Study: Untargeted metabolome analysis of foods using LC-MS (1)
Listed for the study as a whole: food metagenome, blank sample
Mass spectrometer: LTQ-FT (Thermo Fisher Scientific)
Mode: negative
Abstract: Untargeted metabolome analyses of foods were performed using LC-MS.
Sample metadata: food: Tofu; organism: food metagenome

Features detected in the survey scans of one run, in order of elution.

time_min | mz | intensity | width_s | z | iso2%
67.02 | 1001.497 | 1.9e6 | 18 | 1 | 20
67.02 | 955.492 | 7.4e5 | 18 | 1 | 17
67.02 | 991.470 | 1.3e5 | 18 | 1 | 29
67.02 | 1025.534 | 1.1e5 | 21 | 1 | -
67.23 | 1027.512 | 2.1e6 | 18 | 1 | 20
67.58 | 947.481 | 1.8e6 | 35 | 1 | 33
67.65 | 957.506 | 3.8e7 | 24 | 1 | 18
67.65 | 911.473 | 3.3e5 | 24 | - | -
67.65 | 974.501 | 3.2e5 | 32 | 1 | -
67.69 | 911.502 | 8.5e6 | 24 | 1 | 17
67.69 | 957.544 | 1.3e5 | 24 | 1 | 18
67.69 | 957.443 | 1.2e5 | 24 | 1 | 24
67.80 | 971.526 | 8.4e5 | 20 | 1 | 11
67.80 | 925.521 | 2.8e5 | 24 | 1 | 15
68.22 | 1027.514 | 1.1e6 | 17 | 1 | 25
68.22 | 981.510 | 1.5e5 | 15 | 1 | 28
68.30 | 1111.536 | 3.0e5 | 14 | 1 | 21
68.46 | 985.501 | 1.6e7 | 14 | 1 | 18
68.46 | 939.498 | 3.0e6 | 17 | 1 | 17
68.46 | 975.475 | 8.8e5 | 17 | 1 | 30
68.49 | 973.454 | 1.3e5 | 16 | 1 | 12
68.52 | 1083.540 | 2.0e6 | 18 | 1 | 19
68.52 | 985.465 | 1.4e5 | 21 | 1 | -
68.55 | 1129.545 | 6.3e6 | 17 | 1 | 22
68.55 | 1119.520 | 1.6e5 | 22 | 1 | 31
68.71 | 795.453 | 1.6e7 | 19 | 1 | 11
68.71 | 841.460 | 4.1e6 | 19 | 1 | 13
68.75 | 831.433 | 3.4e5 | 19 | 1 | 26
68.91 | 1111.537 | 2.0e5 | 18 | 1 | -
68.94 | 1153.547 | 1.7e5 | 16 | 1 | 21
69.14 | 1031.509 | 1.1e5 | 21 | 1 | 15
69.36 | 881.456 | 1.1e5 | 16 | 1 | 11
69.64 | 1103.525 | 9.2e5 | 68 | 1 | 50
69.84 | 1099.541 | 5.3e5 | 16 | 1 | 20
69.84 | 1053.534 | 3.0e5 | 14 | 1 | 15
69.95 | 1106.529 | 2.2e5 | 39 | - | -
70.09 | 1113.548 | 2.9e7 | 30 | 1 | 24
70.09 | 1067.510 | 1.1e5 | 14 | - | -
70.12 | 1067.547 | 2.5e6 | 32 | 1 | 22
70.12 | 1113.502 | 6.2e5 | 21 | 1 | 17
70.12 | 1113.479 | 3.3e5 | 21 | 1 | 13
70.35 | 765.444 | 2.5e6 | 22 | 1 | 10
70.35 | 811.451 | 3.1e5 | 22 | 1 | 11
70.49 | 1129.547 | 2.7e5 | 19 | - | -
70.63 | 1099.538 | 2.0e5 | 21 | 1 | 19
70.71 | 969.511 | 1.3e5 | 14 | 1 | 13
70.75 | 955.491 | 7.1e6 | 14 | 1 | 18
70.75 | 909.487 | 1.9e6 | 19 | 1 | 16
70.75 | 945.465 | 6.5e5 | 14 | 1 | 39
70.95 | 1401.641 | 1.1e5 | 15 | 1 | 29
71.25 | 1023.519 | 1.2e5 | 16 | 1 | -
71.47 | 1153.544 | 1.3e6 | 20 | 1 | 25
71.54 | 941.514 | 2.9e5 | 17 | 1 | 15
71.54 | 895.508 | 2.5e5 | 17 | 1 | 13
71.58 | 839.444 | 4.4e5 | 17 | 1 | 11
71.62 | 793.438 | 1.6e6 | 17 | 1 | 12
71.75 | 1113.550 | 1.6e6 | 20 | 1 | 22
71.75 | 1103.523 | 1.6e5 | 17 | 1 | 40
71.91 | 1073.513 | 8.3e5 | 41 | 1 | 49
72.02 | 1037.497 | 1.2e5 | 27 | - | -
72.09 | 1083.537 | 1.7e7 | 25 | 1 | 21
72.09 | 1098.561 | 2.1e5 | 43 | 1 | -
72.13 | 1037.534 | 2.8e6 | 29 | 1 | 20
72.13 | 1083.494 | 2.5e5 | 23 | 1 | 17
72.21 | 1100.534 | 1.5e5 | 34 | 1 | 14
72.40 | 1153.548 | 3.1e5 | 17 | 1 | 35
72.44 | 1097.557 | 3.6e5 | 43 | - | -
72.44 | 1051.553 | 1.3e5 | 37 | 1 | 19
73.01 | 252.075 | 3.7e5 | 12 | 1 | -
73.08 | 251.071 | 3.8e6 | 14 | 1 | 1
73.24 | 251.071 | 3.9e6 | 30 | - | -
73.34 | 1015.506 | 1.6e5 | 16 | 1 | 21
73.43 | 763.426 | 4.9e5 | 17 | 1 | 8
73.93 | 967.492 | 3.9e6 | 21 | 1 | 18
73.98 | 921.484 | 7.5e6 | 23 | 1 | 17
73.98 | 957.465 | 2.8e5 | 23 | 1 | 26
74.12 | 1015.515 | 2.5e5 | 19 | 1 | 16
74.24 | 1007.487 | 1.1e5 | 18 | 1 | 14
74.29 | 1083.539 | 2.3e5 | 23 | 1 | 18
74.38 | 1155.559 | 1.5e5 | 19 | 1 | 20
74.65 | 1015.511 | 2.1e6 | 23 | 1 | 20
74.65 | 1005.484 | 2.7e5 | 23 | 1 | -
74.69 | 969.507 | 4.8e5 | 18 | 1 | 17
75.45 | 891.474 | 3.5e6 | 25 | 1 | 16
75.45 | 937.482 | 7.7e5 | 20 | 1 | 16
75.45 | 927.453 | 1.1e5 | 28 | 1 | 24
76.19 | 1021.538 | 2.0e5 | 17 | 1 | 17
76.19 | 1067.543 | 1.6e5 | 20 | 1 | 19
76.42 | 633.400 | 1.3e6 | 22 | 1 | 8
77.29 | 985.501 | 5.7e5 | 20 | 1 | 18
77.29 | 939.496 | 2.4e5 | 17 | 1 | 16
78.53 | 823.448 | 1.8e5 | 21 | 1 | 11
79.93 | 311.223 | 1.3e5 | 17 | 1 | 1
80.67 | 476.278 | 7.0e5 | 23 | 1 | 2
80.90 | 699.381 | 1.2e5 | 20 | 1 | 6
82.17 | 759.432 | 5.1e5 | 23 | 1 | 12
85.54 | 452.278 | 6.6e5 | 26 | 1 | 1
87.17 | 295.228 | 3.0e5 | 23 | 1 | 1
88.24 | 478.294 | 1.2e5 | 32 | 1 | 2
88.67 | 564.331 | 2.4e5 | 55 | 1 | -
89.67 | 981.508 | 2.3e5 | 19 | 1 | 19
96.98 | 784.449 | 1.2e5 | 20 | 1 | 68
98.08 | 784.449 | 1.6e5 | 21 | 1 | 70
98.97 | 490.130 | 1.1e5 | 68 | 1 | 97
99.32 | 785.452 | 1.2e5 | 65 | 1 | -
99.59 | 784.449 | 2.5e5 | 65 | - | -
99.59 | 786.446 | 1.8e5 | 65 | 1 | 17
100.30 | 715.457 | 1.2e5 | 29 | 1 | 27
102.33 | 299.260 | 1.6e5 | 26 | 1 | -
102.33 | 453.272 | 1.3e5 | 21 | 1 | 4
103.31 | 443.243 | 2.7e5 | 73 | 1 | 39
103.45 | 697.447 | 1.2e5 | 33 | 1 | 28
105.17 | 628.721 | 2.5e5 | 12 | 1 | 10
105.17 | 482.790 | 1.9e5 | 12 | 1 | 6
